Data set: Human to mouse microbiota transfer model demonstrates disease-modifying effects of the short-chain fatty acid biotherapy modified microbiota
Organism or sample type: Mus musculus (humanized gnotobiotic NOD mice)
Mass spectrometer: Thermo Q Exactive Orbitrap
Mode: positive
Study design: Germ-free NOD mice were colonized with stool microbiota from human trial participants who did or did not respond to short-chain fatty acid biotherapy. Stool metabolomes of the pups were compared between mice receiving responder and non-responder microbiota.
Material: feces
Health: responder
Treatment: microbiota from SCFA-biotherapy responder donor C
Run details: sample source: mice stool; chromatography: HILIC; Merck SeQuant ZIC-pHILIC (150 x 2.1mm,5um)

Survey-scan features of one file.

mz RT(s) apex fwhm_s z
121.1015 231 1.1e6 34 -
378.2330 231 9.7e5 7 -
796.5938 231 9.3e5 10 -
265.1805 231 9.1e5 35 -
268.2274 232 3.2e6 57 -
346.1686 232 3.1e6 19 -
567.3192 232 1.1e6 12 -
317.2112 232 9.5e5 30 -
517.3332 233 2.3e6 21 -
550.3853 233 1.0e6 32 -
233.1541 234 2.9e6 33 -
525.2722 234 2.1e6 24 -
303.2317 234 1.9e6 62 -
648.5145 234 1.4e6 42 -
289.2533 234 1.1e6 62 -
530.2871 234 1.1e6 30 -
702.9399 234 9.4e5 24 -
553.3407 235 4.0e6 49 1
559.3125 235 1.2e6 26 -
452.3222 235 1.1e6 23 -
399.3279 235 1.1e6 73 -
828.5184 235 9.8e5 15 -
585.2921 236 4.7e6 52 -
445.2901 236 1.6e6 37 -
481.3130 236 1.3e6 51 -
551.3082 236 1.0e6 50 -
151.0969 237 2.4e6 23 -
518.3279 237 1.6e6 42 -
587.3059 237 1.3e6 48 -
470.2533 237 1.2e6 39 -
592.3731 237 1.2e6 39 -
487.3427 237 1.2e6 55 -
133.0863 237 1.1e6 13 -
378.2370 237 9.7e5 28 -
228.1963 238 2.4e6 26 -
289.2936 238 1.2e6 52 -
459.3128 238 1.1e6 70 -
191.1073 238 1.1e6 71 -
225.1897 239 2.5e6 21 -
344.1530 239 2.2e6 34 -
173.1177 239 1.0e6 39 -
316.3215 240 1.8e6 52 -
577.3676 240 1.1e6 7 -
436.2451 241 1.8e6 14 -
344.2583 241 1.7e6 24 -
249.1490 241 1.2e6 56 -
267.1595 241 1.1e6 29 -
291.2688 241 1.1e6 26 -
149.1329 241 1.0e6 64 -
390.3217 241 9.9e5 56 -
393.2263 241 9.4e5 7 -
358.3007 241 9.1e5 6 -
533.2968 241 2.6e6 19 1
570.3580 241 2.5e6 48 -
510.3543 241 2.4e6 51 -
289.2379 241 2.2e6 22 -
288.2902 242 4.9e6 53 -
309.2794 242 1.8e6 27 -
476.2752 242 9.7e5 41 -
556.3850 242 9.1e5 14 -
229.1440 243 4.4e6 27 -
480.3092 243 4.2e6 57 -
478.2935 243 4.1e6 47 1
271.2275 243 2.5e6 28 -
253.2168 243 2.0e6 23 -
213.1491 243 1.8e6 60 -
586.2966 243 1.8e6 39 -
155.1070 243 1.4e6 52 -
406.2343 243 1.3e6 23 -
416.2164 243 1.3e6 57 -
652.4125 243 1.3e6 37 -
584.3251 243 1.2e6 28 -
561.2932 244 1.9e6 37 -
353.2330 244 1.6e6 53 -
217.1076 244 1.5e6 48 -
368.2191 244 1.1e6 17 -
118.0654 244 1.0e6 31 -
519.3311 244 9.6e5 9 -
439.3241 244 9.6e5 6 -
494.3862 244 9.5e5 50 -
347.3161 244 9.1e5 65 -
402.2033 244 9.0e5 16 -
339.2534 245 2.6e6 66 -
234.1492 245 2.2e6 37 -
359.2794 245 1.7e6 52 -
343.2846 245 1.5e6 47 -
548.2985 245 9.8e5 37 -
289.2135 245 9.2e5 37 -
338.3424 245 8.8e5 21 -
464.3143 246 4.2e6 57 1
163.1333 246 2.7e6 19 -
441.3391 246 2.2e6 12 -
456.2983 246 1.9e6 36 1
542.3255 246 1.9e6 39 -
482.3964 246 1.1e6 19 -
511.3619 246 9.9e5 45 -
95.0857 246 9.9e5 13 -
180.1599 246 9.8e5 19 -
590.3061 246 9.5e5 13 -
696.4365 246 9.4e5 21 -
476.3767 246 9.1e5 82 -
363.1952 247 1.8e6 23 -
424.2816 247 1.6e6 54 -
398.1827 247 1.6e6 20 -
335.2222 247 1.5e6 51 -
149.0967 247 9.3e5 66 -
509.3812 247 8.9e5 5 -
423.3625 248 3.4e6 68 -
466.3293 248 2.4e6 57 -
325.2742 248 2.3e6 68 -
452.2773 248 2.3e6 42 -
544.3414 248 2.3e6 47 -
355.2487 248 1.7e6 55 -
350.2907 248 1.4e6 20 -
483.3647 248 1.3e6 42 -
304.2853 248 1.2e6 32 -
504.3699 248 1.1e6 56 -
265.2533 248 1.1e6 11 -
323.2585 249 2.6e6 57 -
305.2493 249 2.1e6 73 -
264.1811 249 1.6e6 33 -
478.2560 250 2.2e6 33 -
349.1790 250 1.3e6 16 -
379.2480 250 1.2e6 41 -
503.3380 250 1.0e6 5 -
589.3028 250 1.6e6 33 -
476.4107 250 1.2e6 61 -
226.1806 250 1.1e6 15 -
341.2688 251 3.0e6 51 -
494.3238 251 2.7e6 40 -
337.2380 251 2.1e6 68 -
481.3498 251 1.7e6 53 -
564.3592 251 1.1e6 22 -
341.2118 251 9.2e5 72 -
422.3095 252 3.7e6 33 -
506.3588 252 2.0e6 42 -
244.1912 252 2.0e6 20 -
508.3729 252 1.5e6 33 -
331.2483 252 1.4e6 65 -
423.3259 252 1.3e6 18 -
476.3080 252 1.2e6 36 -
571.3548 252 1.1e6 6 -
433.3320 253 1.5e6 68 -
425.3084 253 1.3e6 38 -
592.3707 253 1.0e6 9 -
370.2603 253 8.8e5 55 -
454.3416 254 2.4e6 11 -
680.5188 254 2.3e6 48 -
256.2640 254 2.0e6 61 -
567.3188 254 1.7e6 30 -
425.3423 254 1.5e6 83 -
508.3376 254 1.1e6 55 -
347.2617 254 1.0e6 30 -
135.1172 254 9.9e5 51 -
318.2463 254 9.4e5 15 -
608.3866 255 1.1e6 30 -
309.1601 255 9.9e5 26 -
498.3458 256 2.9e6 51 -
526.3778 256 1.9e6 52 -
441.2026 256 1.5e6 42 -
456.3565 256 1.2e6 42 -
407.2800 256 1.1e6 9 -
265.1807 256 9.4e5 14 -
589.3249 256 9.3e5 5 -
432.2818 257 1.1e6 33 -
119.0858 257 1.0e6 40 -
346.2588 258 3.6e6 42 -
279.1716 258 2.3e6 32 -
371.2426 258 1.4e6 51 -
575.3091 258 1.3e6 42 -
378.3125 258 9.0e5 14 -
480.3456 259 5.0e6 50 -
459.3832 259 2.6e6 65 -
321.2428 259 2.2e6 76 -
573.2960 259 1.4e6 55 -
481.2813 259 1.3e6 31 -
596.3445 259 1.2e6 23 -
364.3427 259 1.1e6 23 -
506.4081 259 1.0e6 7 -
361.2382 259 1.0e6 65 -
969.5855 259 1.0e6 29 -
335.1632 259 2.0e6 29 -
492.2350 259 1.7e6 59 -
604.3075 259 8.8e5 14 -
498.2860 260 4.4e6 61 -
517.3013 260 2.5e6 31 -
424.3666 260 1.5e6 60 -
955.5697 260 1.5e6 30 -
489.3578 260 1.4e6 31 -
536.3305 260 1.0e6 9 -
636.4010 260 1.0e6 9 -
482.3610 261 4.3e6 48 -
652.3643 261 3.1e6 33 -
368.2434 261 1.1e6 15 -
595.3416 262 3.6e6 27 -
480.2785 262 2.9e6 33 -
357.2645 262 2.0e6 52 -
507.3675 262 1.1e6 61 -
482.3968 262 9.0e5 10 -
358.2996 262 8.9e5 19 -
